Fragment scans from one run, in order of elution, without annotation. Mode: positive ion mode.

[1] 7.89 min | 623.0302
m/z:87.9943, ab:13
m/z:186.9621, ab:15
m/z:208.1286, ab:16
m/z:230.9685, ab:15
m/z:332.0359, ab:13
m/z:371.9732, ab:15
m/z:373.9707, ab:14
m/z:414.9658, ab:18
m/z:455.9958, ab:22
m/z:475.9941, ab:40
m/z:477.9892, ab:20
m/z:540.0057, ab:64
m/z:541.0071, ab:21
m/z:544.0900, ab:13
m/z:558.0161, ab:100
m/z:559.0168, ab:18
m/z:619.4422, ab:25
m/z:623.0356, ab:84

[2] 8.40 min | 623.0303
m/z:186.9691, ab:16
m/z:243.9335, ab:20
m/z:269.9320, ab:23
m/z:293.2028, ab:16
m/z:331.9473, ab:21
m/z:351.9563, ab:19
m/z:352.0365, ab:16
m/z:355.0304, ab:19
m/z:393.9705, ab:18
m/z:400.9615, ab:20
m/z:411.9738, ab:17
m/z:414.9825, ab:17
m/z:455.9999, ab:32
m/z:475.9915, ab:28
m/z:477.9890, ab:25
m/z:540.0092, ab:67
m/z:558.0193, ab:40
m/z:623.0274, ab:100

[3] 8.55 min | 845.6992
m/z:57.8977, ab:12
m/z:117.0920, ab:10
m/z:135.1103, ab:12
m/z:159.0287, ab:8
m/z:184.0730, ab:100
m/z:185.0926, ab:10
m/z:204.0887, ab:10
m/z:256.9525, ab:8
m/z:397.3666, ab:10
m/z:457.3174, ab:9
m/z:517.1931, ab:10
m/z:590.5165, ab:10
m/z:603.5139, ab:8
m/z:635.5934, ab:11
m/z:661.6203, ab:9
m/z:704.0313, ab:9
m/z:790.0350, ab:9
m/z:845.6972, ab:9

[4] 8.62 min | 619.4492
m/z:99.0824, ab:41
m/z:108.0894, ab:45
m/z:117.0941, ab:37
m/z:119.0968, ab:35
m/z:130.1588, ab:27
m/z:134.0197, ab:26
m/z:175.1333, ab:100
m/z:211.0840, ab:27
m/z:223.1327, ab:35
m/z:233.1758, ab:32
m/z:274.9551, ab:31
m/z:380.1267, ab:38
m/z:397.2243, ab:27
m/z:473.2898, ab:44
m/z:567.8043, ab:34
m/z:578.5215, ab:31
m/z:586.3220, ab:29
m/z:617.4631, ab:37

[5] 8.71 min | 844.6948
m/z:68.9236, ab:15
m/z:155.1745, ab:13
m/z:157.1269, ab:14
m/z:184.0736, ab:100
m/z:203.1287, ab:16
m/z:352.2925, ab:17
m/z:412.3779, ab:14
m/z:582.3388, ab:12
m/z:603.5246, ab:12
m/z:625.0640, ab:14
m/z:632.2610, ab:12
m/z:662.6098, ab:18
m/z:675.6161, ab:12
m/z:705.6526, ab:12
m/z:712.5392, ab:11
m/z:825.6776, ab:11
m/z:826.6913, ab:11
m/z:844.7065, ab:16

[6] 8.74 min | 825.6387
m/z:65.9237, ab:13
m/z:104.1052, ab:18
m/z:120.9109, ab:19
m/z:173.0944, ab:16
m/z:184.0750, ab:100
m/z:185.0758, ab:15
m/z:186.0734, ab:15
m/z:206.0490, ab:17
m/z:239.2343, ab:14
m/z:242.2817, ab:14
m/z:328.9966, ab:14
m/z:341.3001, ab:16
m/z:402.2765, ab:20
m/z:529.9849, ab:13
m/z:577.5141, ab:14
m/z:766.5810, ab:21
m/z:770.5913, ab:17
m/z:822.0236, ab:17

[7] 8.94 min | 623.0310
m/z:131.0312, ab:22
m/z:170.1931, ab:21
m/z:244.8409, ab:29
m/z:255.2193, ab:23
m/z:264.2766, ab:21
m/z:354.9480, ab:21
m/z:434.3774, ab:21
m/z:441.3196, ab:25
m/z:455.9857, ab:32
m/z:470.2549, ab:25
m/z:477.9919, ab:78
m/z:509.5957, ab:22
m/z:519.9916, ab:26
m/z:540.0085, ab:100
m/z:541.0168, ab:33
m/z:558.0221, ab:22
m/z:583.4332, ab:21
m/z:623.0314, ab:77

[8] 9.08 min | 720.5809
m/z:184.0753, ab:100
m/z:184.1017, ab:12
m/z:184.8901, ab:11
m/z:185.0789, ab:11
m/z:204.0960, ab:18
m/z:239.1050, ab:11
m/z:239.2354, ab:26
m/z:282.2864, ab:11
m/z:324.3615, ab:11
m/z:577.5171, ab:46
m/z:578.5202, ab:18
m/z:579.5284, ab:17
m/z:580.5453, ab:11
m/z:605.5605, ab:14
m/z:608.5847, ab:11
m/z:627.5464, ab:11
m/z:718.5000, ab:12
m/z:720.5882, ab:12

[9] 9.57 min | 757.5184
m/z:87.0476, ab:6
m/z:117.0909, ab:18
m/z:125.0572, ab:6
m/z:126.0037, ab:6
m/z:157.1019, ab:5
m/z:173.1136, ab:6
m/z:176.1359, ab:6
m/z:183.8670, ab:6
m/z:184.0734, ab:100
m/z:186.1235, ab:18
m/z:215.1475, ab:6
m/z:244.1600, ab:5
m/z:273.1780, ab:6
m/z:332.2383, ab:5
m/z:371.2405, ab:5
m/z:578.5233, ab:5
m/z:660.5916, ab:6
m/z:661.6026, ab:7

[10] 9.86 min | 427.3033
m/z:95.0832, ab:17
m/z:123.1153, ab:7
m/z:174.0003, ab:12
m/z:185.1145, ab:8
m/z:195.1068, ab:8
m/z:211.0899, ab:9
m/z:234.8972, ab:11
m/z:237.9844, ab:11
m/z:299.9707, ab:9
m/z:315.1271, ab:7
m/z:318.8184, ab:15
m/z:327.0810, ab:7
m/z:385.2289, ab:13
m/z:395.1473, ab:10
m/z:404.9118, ab:10
m/z:423.8810, ab:6
m/z:425.4499, ab:7
m/z:427.3031, ab:100

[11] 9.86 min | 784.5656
m/z:117.0954, ab:12
m/z:139.1445, ab:8
m/z:144.1361, ab:8
m/z:150.1495, ab:8
m/z:157.0697, ab:7
m/z:175.1353, ab:14
m/z:179.1777, ab:8
m/z:184.0730, ab:100
m/z:186.1243, ab:17
m/z:200.1258, ab:9
m/z:215.1461, ab:30
m/z:233.1767, ab:10
m/z:273.1851, ab:7
m/z:287.1685, ab:9
m/z:589.3250, ab:7
m/z:661.6353, ab:8
m/z:687.6202, ab:11
m/z:689.6414, ab:15

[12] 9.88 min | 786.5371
m/z:117.0911, ab:5
m/z:157.0846, ab:8
m/z:157.1020, ab:6
m/z:157.1226, ab:9
m/z:175.1330, ab:12
m/z:184.0728, ab:100
m/z:186.1262, ab:22
m/z:215.1422, ab:17
m/z:233.1748, ab:15
m/z:244.1663, ab:5
m/z:273.1841, ab:10
m/z:291.2156, ab:6
m/z:302.2058, ab:6
m/z:545.3646, ab:8
m/z:605.5516, ab:10
m/z:687.6362, ab:7
m/z:689.6400, ab:11
m/z:786.5349, ab:12

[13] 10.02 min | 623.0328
m/z:125.9926, ab:26
m/z:154.9864, ab:24
m/z:213.1483, ab:25
m/z:264.2671, ab:46
m/z:282.2769, ab:40
m/z:289.9409, ab:33
m/z:358.7217, ab:23
m/z:413.9742, ab:28
m/z:415.9647, ab:24
m/z:477.9867, ab:77
m/z:515.3276, ab:24
m/z:539.9975, ab:100
m/z:541.0029, ab:34
m/z:558.0200, ab:37
m/z:619.3667, ab:36
m/z:620.7526, ab:24
m/z:621.3619, ab:23
m/z:623.0336, ab:39

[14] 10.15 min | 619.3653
m/z:180.9757, ab:30
m/z:264.2682, ab:44
m/z:287.9576, ab:29
m/z:292.9818, ab:27
m/z:349.9624, ab:29
m/z:391.9782, ab:37
m/z:393.9763, ab:36
m/z:413.9773, ab:46
m/z:415.9820, ab:48
m/z:477.9950, ab:35
m/z:512.4270, ab:28
m/z:540.0125, ab:100
m/z:558.0128, ab:46
m/z:559.0195, ab:31
m/z:575.3472, ab:32
m/z:588.4138, ab:29
m/z:590.0060, ab:33
m/z:619.3671, ab:94

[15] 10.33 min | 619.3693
m/z:107.0895, ab:33
m/z:173.1152, ab:34
m/z:230.9956, ab:30
m/z:243.9274, ab:34
m/z:264.2658, ab:78
m/z:266.2834, ab:34
m/z:377.2144, ab:33
m/z:414.9859, ab:30
m/z:415.9708, ab:39
m/z:476.0177, ab:48
m/z:477.9925, ab:62
m/z:540.0077, ab:100
m/z:558.0242, ab:56
m/z:558.1126, ab:31
m/z:573.3581, ab:42
m/z:616.5777, ab:56
m/z:617.4342, ab:63
m/z:619.3714, ab:72

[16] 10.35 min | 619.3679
m/z:164.1508, ab:28
m/z:168.1788, ab:30
m/z:200.0833, ab:33
m/z:248.9231, ab:28
m/z:264.2681, ab:62
m/z:282.8194, ab:29
m/z:289.9411, ab:33
m/z:291.9447, ab:29
m/z:386.9749, ab:29
m/z:412.0349, ab:32
m/z:413.9776, ab:42
m/z:458.9903, ab:33
m/z:477.9873, ab:38
m/z:494.0240, ab:28
m/z:496.0009, ab:29
m/z:540.0043, ab:49
m/z:541.0290, ab:29
m/z:619.3648, ab:100

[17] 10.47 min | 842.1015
m/z:99.0795, ab:31
m/z:117.0932, ab:29
m/z:146.1162, ab:19
m/z:175.1322, ab:35
m/z:184.0734, ab:22
m/z:186.1223, ab:33
m/z:200.1195, ab:20
m/z:215.1453, ab:33
m/z:233.1752, ab:100
m/z:244.1699, ab:26
m/z:262.1855, ab:21
m/z:273.1895, ab:33
m/z:282.1674, ab:21
m/z:288.1862, ab:18
m/z:291.2148, ab:38
m/z:302.2018, ab:30
m/z:331.7347, ab:19
m/z:407.2921, ab:26

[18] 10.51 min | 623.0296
m/z:137.1398, ab:33
m/z:168.0009, ab:29
m/z:185.0252, ab:30
m/z:201.9941, ab:31
m/z:209.1132, ab:29
m/z:230.1532, ab:32
m/z:264.2653, ab:92
m/z:282.2800, ab:68
m/z:353.9533, ab:53
m/z:393.9663, ab:37
m/z:457.9706, ab:41
m/z:477.9874, ab:94
m/z:534.3405, ab:31
m/z:540.0043, ab:100
m/z:558.0128, ab:42
m/z:619.3663, ab:44
m/z:620.3659, ab:45
m/z:623.0275, ab:100

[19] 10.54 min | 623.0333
m/z:125.9857, ab:22
m/z:191.1039, ab:25
m/z:252.3024, ab:23
m/z:264.2713, ab:38
m/z:265.2685, ab:26
m/z:292.9172, ab:26
m/z:407.2866, ab:24
m/z:413.9773, ab:24
m/z:415.9791, ab:30
m/z:477.9905, ab:29
m/z:540.0054, ab:64
m/z:540.0616, ab:25
m/z:541.0079, ab:35
m/z:558.0134, ab:30
m/z:574.3497, ab:23
m/z:619.6008, ab:29
m/z:620.3620, ab:34
m/z:623.0317, ab:100

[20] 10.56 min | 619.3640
m/z:139.1138, ab:24
m/z:166.0842, ab:19
m/z:192.1358, ab:23
m/z:229.9812, ab:19
m/z:264.2667, ab:35
m/z:331.9576, ab:19
m/z:354.9363, ab:19
m/z:363.2042, ab:20
m/z:393.9729, ab:27
m/z:477.9936, ab:28
m/z:537.1006, ab:22
m/z:540.0053, ab:80
m/z:558.0148, ab:20
m/z:559.5549, ab:21
m/z:617.4558, ab:28
m/z:617.5071, ab:21
m/z:617.5660, ab:19
m/z:619.3646, ab:100

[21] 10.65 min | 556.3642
m/z:157.1192, ab:97
m/z:177.1150, ab:80
m/z:216.9316, ab:66
m/z:241.0974, ab:74
m/z:283.2919, ab:82
m/z:302.8276, ab:83
m/z:312.2888, ab:66
m/z:329.2482, ab:63
m/z:333.1516, ab:68
m/z:347.3596, ab:89
m/z:371.1573, ab:72
m/z:412.0664, ab:71
m/z:437.1776, ab:63
m/z:443.1455, ab:100
m/z:451.0981, ab:100
m/z:530.2993, ab:89
m/z:544.3576, ab:66
m/z:554.5807, ab:80

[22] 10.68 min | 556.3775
m/z:87.0441, ab:71
m/z:90.9766, ab:81
m/z:109.1026, ab:70
m/z:122.9832, ab:78
m/z:177.1084, ab:70
m/z:202.9676, ab:68
m/z:229.2228, ab:90
m/z:245.1555, ab:81
m/z:303.1400, ab:75
m/z:315.1875, ab:70
m/z:327.2036, ab:85
m/z:347.9277, ab:72
m/z:371.2006, ab:77
m/z:446.4211, ab:70
m/z:501.4352, ab:68
m/z:523.9889, ab:100
m/z:539.4404, ab:96
m/z:553.3848, ab:83

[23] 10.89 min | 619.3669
m/z:97.1174, ab:42
m/z:117.0899, ab:30
m/z:264.2688, ab:45
m/z:308.2273, ab:35
m/z:308.9361, ab:31
m/z:345.1255, ab:36
m/z:345.3398, ab:34
m/z:354.0230, ab:36
m/z:415.9713, ab:46
m/z:456.0346, ab:32
m/z:476.0098, ab:34
m/z:477.9854, ab:36
m/z:511.0094, ab:31
m/z:540.0087, ab:33
m/z:559.5024, ab:35
m/z:561.3472, ab:34
m/z:573.3650, ab:40
m/z:619.3630, ab:100

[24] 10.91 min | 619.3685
m/z:120.0011, ab:24
m/z:197.0749, ab:27
m/z:264.2689, ab:51
m/z:282.2700, ab:34
m/z:323.1421, ab:24
m/z:356.1176, ab:24
m/z:366.1583, ab:25
m/z:390.7617, ab:24
m/z:413.9854, ab:23
m/z:415.9771, ab:32
m/z:457.9881, ab:23
m/z:477.9869, ab:25
m/z:540.0032, ab:88
m/z:540.0495, ab:24
m/z:558.0159, ab:29
m/z:559.5078, ab:23
m/z:602.0169, ab:29
m/z:619.3655, ab:100

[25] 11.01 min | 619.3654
m/z:93.0682, ab:22
m/z:157.1017, ab:36
m/z:184.8897, ab:23
m/z:186.9660, ab:23
m/z:249.1516, ab:30
m/z:264.2661, ab:64
m/z:270.9751, ab:25
m/z:278.9742, ab:24
m/z:282.2751, ab:43
m/z:290.9294, ab:24
m/z:291.9339, ab:27
m/z:331.9444, ab:25
m/z:345.7682, ab:28
m/z:351.8195, ab:25
m/z:540.0023, ab:32
m/z:559.5068, ab:29
m/z:616.5837, ab:31
m/z:619.3640, ab:100

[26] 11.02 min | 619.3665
m/z:144.0047, ab:24
m/z:238.2541, ab:26
m/z:264.2706, ab:25
m/z:265.2752, ab:25
m/z:274.9288, ab:24
m/z:332.9380, ab:23
m/z:393.9791, ab:23
m/z:432.9696, ab:24
m/z:455.9807, ab:30
m/z:538.9592, ab:27
m/z:540.0032, ab:34
m/z:558.0186, ab:22
m/z:559.5097, ab:51
m/z:570.7971, ab:22
m/z:573.3487, ab:29
m/z:576.9592, ab:27
m/z:616.5771, ab:37
m/z:619.3640, ab:100

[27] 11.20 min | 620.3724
m/z:86.0527, ab:36
m/z:117.9282, ab:41
m/z:208.9609, ab:25
m/z:264.2732, ab:69
m/z:267.0590, ab:26
m/z:268.2981, ab:26
m/z:283.2789, ab:28
m/z:289.9339, ab:26
m/z:291.9378, ab:28
m/z:350.9705, ab:25
m/z:372.2194, ab:29
m/z:382.1915, ab:27
m/z:413.9834, ab:28
m/z:456.0690, ab:26
m/z:558.0117, ab:30
m/z:617.3942, ab:45
m/z:618.5930, ab:100
m/z:620.3767, ab:67

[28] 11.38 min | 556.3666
m/z:171.1617, ab:95
m/z:195.1151, ab:71
m/z:207.1002, ab:82
m/z:243.9458, ab:71
m/z:278.1884, ab:89
m/z:299.9637, ab:100
m/z:314.1820, ab:82
m/z:316.7700, ab:88
m/z:371.2230, ab:77
m/z:415.2813, ab:89
m/z:469.3758, ab:84
m/z:481.4639, ab:77
m/z:493.2863, ab:77
m/z:539.3425, ab:71
m/z:553.3839, ab:95
m/z:554.4037, ab:89
m/z:554.5593, ab:86
m/z:554.8391, ab:98

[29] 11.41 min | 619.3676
m/z:115.0828, ab:34
m/z:135.0019, ab:26
m/z:142.1549, ab:25
m/z:225.1148, ab:33
m/z:248.9857, ab:28
m/z:264.2662, ab:55
m/z:265.2688, ab:28
m/z:285.9536, ab:30
m/z:401.2519, ab:29
m/z:448.9523, ab:28
m/z:540.0024, ab:60
m/z:558.0070, ab:35
m/z:559.5078, ab:26
m/z:573.3530, ab:36
m/z:616.5955, ab:24
m/z:617.3869, ab:27
m/z:617.5832, ab:44
m/z:619.3597, ab:100

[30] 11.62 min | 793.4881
m/z:89.0624, ab:18
m/z:158.1231, ab:14
m/z:222.8661, ab:14
m/z:267.0304, ab:12
m/z:318.2088, ab:17
m/z:382.9506, ab:13
m/z:393.3640, ab:14
m/z:519.2721, ab:13
m/z:528.7871, ab:16
m/z:564.1266, ab:12
m/z:597.3106, ab:14
m/z:614.3460, ab:12
m/z:664.9028, ab:12
m/z:673.6246, ab:14
m/z:675.6124, ab:12
m/z:747.5574, ab:13
m/z:790.5427, ab:12
m/z:793.4871, ab:100

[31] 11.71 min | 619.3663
m/z:154.8727, ab:22
m/z:180.8929, ab:20
m/z:191.0302, ab:22
m/z:193.9702, ab:27
m/z:195.1014, ab:24
m/z:254.1124, ab:20
m/z:264.2671, ab:54
m/z:264.3085, ab:21
m/z:266.2770, ab:23
m/z:310.3185, ab:21
m/z:311.9455, ab:21
m/z:313.1918, ab:26
m/z:409.7626, ab:22
m/z:475.9930, ab:31
m/z:489.2554, ab:21
m/z:494.0047, ab:24
m/z:539.9980, ab:30
m/z:619.3671, ab:100

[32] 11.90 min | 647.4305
m/z:82.9463, ab:17
m/z:87.0475, ab:16
m/z:90.9801, ab:15
m/z:132.9914, ab:16
m/z:158.9634, ab:16
m/z:178.0110, ab:17
m/z:178.1277, ab:16
m/z:264.2693, ab:100
m/z:266.2697, ab:15
m/z:282.2776, ab:32
m/z:283.2870, ab:23
m/z:353.2713, ab:16
m/z:376.9431, ab:15
m/z:493.9168, ab:15
m/z:534.3395, ab:16
m/z:586.4943, ab:17
m/z:601.4739, ab:15
m/z:647.4241, ab:66

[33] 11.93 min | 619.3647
m/z:82.9407, ab:41
m/z:116.0787, ab:38
m/z:135.1123, ab:33
m/z:216.9253, ab:35
m/z:218.9237, ab:39
m/z:264.2650, ab:61
m/z:272.1236, ab:36
m/z:277.1473, ab:38
m/z:282.2671, ab:35
m/z:328.9662, ab:41
m/z:329.9513, ab:35
m/z:430.2879, ab:33
m/z:457.3249, ab:35
m/z:477.9734, ab:33
m/z:479.1968, ab:36
m/z:573.3546, ab:36
m/z:576.9813, ab:41
m/z:619.3642, ab:100

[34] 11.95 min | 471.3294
m/z:90.9766, ab:17
m/z:138.9945, ab:14
m/z:170.1205, ab:11
m/z:183.8592, ab:11
m/z:198.9098, ab:14
m/z:273.1061, ab:13
m/z:282.1114, ab:11
m/z:287.1755, ab:12
m/z:331.1092, ab:11
m/z:336.7943, ab:11
m/z:356.0801, ab:15
m/z:360.3164, ab:12
m/z:376.2075, ab:16
m/z:411.1923, ab:12
m/z:427.3055, ab:12
m/z:454.8435, ab:11
m/z:469.3897, ab:39
m/z:471.3297, ab:100

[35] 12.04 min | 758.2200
m/z:147.0640, ab:21
m/z:149.0461, ab:32
m/z:221.0837, ab:15
m/z:225.0416, ab:15
m/z:239.0938, ab:29
m/z:281.0519, ab:28
m/z:299.0610, ab:100
m/z:300.0637, ab:27
m/z:301.0612, ab:24
m/z:341.0195, ab:22
m/z:355.0710, ab:29
m/z:356.0687, ab:23
m/z:359.0271, ab:45
m/z:415.0346, ab:24
m/z:429.0884, ab:28
m/z:431.0912, ab:14
m/z:503.1076, ab:35
m/z:505.1065, ab:16

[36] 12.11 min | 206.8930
m/z:79.0537, ab:11
m/z:93.0587, ab:11
m/z:121.1053, ab:7
m/z:123.0777, ab:9
m/z:124.0847, ab:29
m/z:128.9799, ab:6
m/z:132.0822, ab:8
m/z:135.9713, ab:10
m/z:148.0861, ab:5
m/z:150.0668, ab:100
m/z:166.0985, ab:12
m/z:190.1024, ab:4

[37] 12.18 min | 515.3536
m/z:101.0752, ab:20
m/z:161.8238, ab:17
m/z:185.8972, ab:16
m/z:235.1717, ab:18
m/z:257.2593, ab:19
m/z:262.9207, ab:15
m/z:265.1204, ab:15
m/z:283.2690, ab:18
m/z:306.2907, ab:19
m/z:318.7969, ab:18
m/z:320.8593, ab:14
m/z:321.8464, ab:13
m/z:327.1533, ab:14
m/z:355.2293, ab:14
m/z:411.2812, ab:16
m/z:447.2404, ab:13
m/z:474.3682, ab:14
m/z:515.3520, ab:100

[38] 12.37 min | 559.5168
m/z:90.9784, ab:22
m/z:169.0745, ab:13
m/z:171.0992, ab:20
m/z:195.1567, ab:14
m/z:200.9530, ab:16
m/z:211.0811, ab:15
m/z:226.9527, ab:14
m/z:258.1236, ab:19
m/z:271.2398, ab:18
m/z:294.2110, ab:12
m/z:297.1952, ab:14
m/z:311.2882, ab:16
m/z:312.3102, ab:14
m/z:405.1797, ab:17
m/z:425.1873, ab:15
m/z:515.3209, ab:16
m/z:516.3306, ab:14
m/z:559.5148, ab:100

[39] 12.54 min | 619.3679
m/z:93.0566, ab:14
m/z:172.9840, ab:14
m/z:265.1744, ab:16
m/z:351.9872, ab:12
m/z:368.7789, ab:13
m/z:373.1896, ab:16
m/z:436.9903, ab:17
m/z:489.1614, ab:16
m/z:540.0101, ab:19
m/z:541.0208, ab:12
m/z:541.5087, ab:12
m/z:548.2740, ab:11
m/z:573.3615, ab:14
m/z:574.3398, ab:13
m/z:575.5314, ab:14
m/z:617.3914, ab:18
m/z:617.4426, ab:15
m/z:619.3669, ab:100

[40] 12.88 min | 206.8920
m/z:119.0664, ab:11
m/z:123.0932, ab:12
m/z:124.0900, ab:32
m/z:132.0708, ab:12
m/z:147.0864, ab:10
m/z:148.0864, ab:9
m/z:149.0564, ab:13
m/z:149.0772, ab:8
m/z:150.0664, ab:100
m/z:150.9568, ab:8
m/z:151.0692, ab:15
m/z:165.1114, ab:11
m/z:166.1060, ab:10
m/z:179.0579, ab:14

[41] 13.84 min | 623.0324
m/z:258.9228, ab:9
m/z:289.9412, ab:10
m/z:331.9595, ab:13
m/z:362.9017, ab:10
m/z:393.9691, ab:10
m/z:401.8376, ab:9
m/z:413.9710, ab:17
m/z:414.0225, ab:10
m/z:415.9696, ab:18
m/z:416.9831, ab:13
m/z:455.9896, ab:25
m/z:475.9907, ab:21
m/z:477.9895, ab:22
m/z:540.0051, ab:64
m/z:541.0169, ab:12
m/z:558.0170, ab:22
m/z:559.0222, ab:12
m/z:623.0310, ab:100

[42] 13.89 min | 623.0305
m/z:269.9286, ab:9
m/z:331.9531, ab:18
m/z:349.9695, ab:12
m/z:351.9656, ab:11
m/z:393.9753, ab:12
m/z:394.9695, ab:9
m/z:395.9702, ab:11
m/z:411.9823, ab:16
m/z:413.5048, ab:10
m/z:413.9771, ab:20
m/z:466.7738, ab:9
m/z:476.0006, ab:25
m/z:477.9889, ab:46
m/z:478.9895, ab:11
m/z:540.0059, ab:100
m/z:558.0203, ab:22
m/z:559.0132, ab:12
m/z:623.0323, ab:77

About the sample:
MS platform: maXis
Study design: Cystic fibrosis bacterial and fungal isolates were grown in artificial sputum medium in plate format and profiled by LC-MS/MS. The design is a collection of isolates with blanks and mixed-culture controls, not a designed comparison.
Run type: blank
Project: CF Strains ASM Media
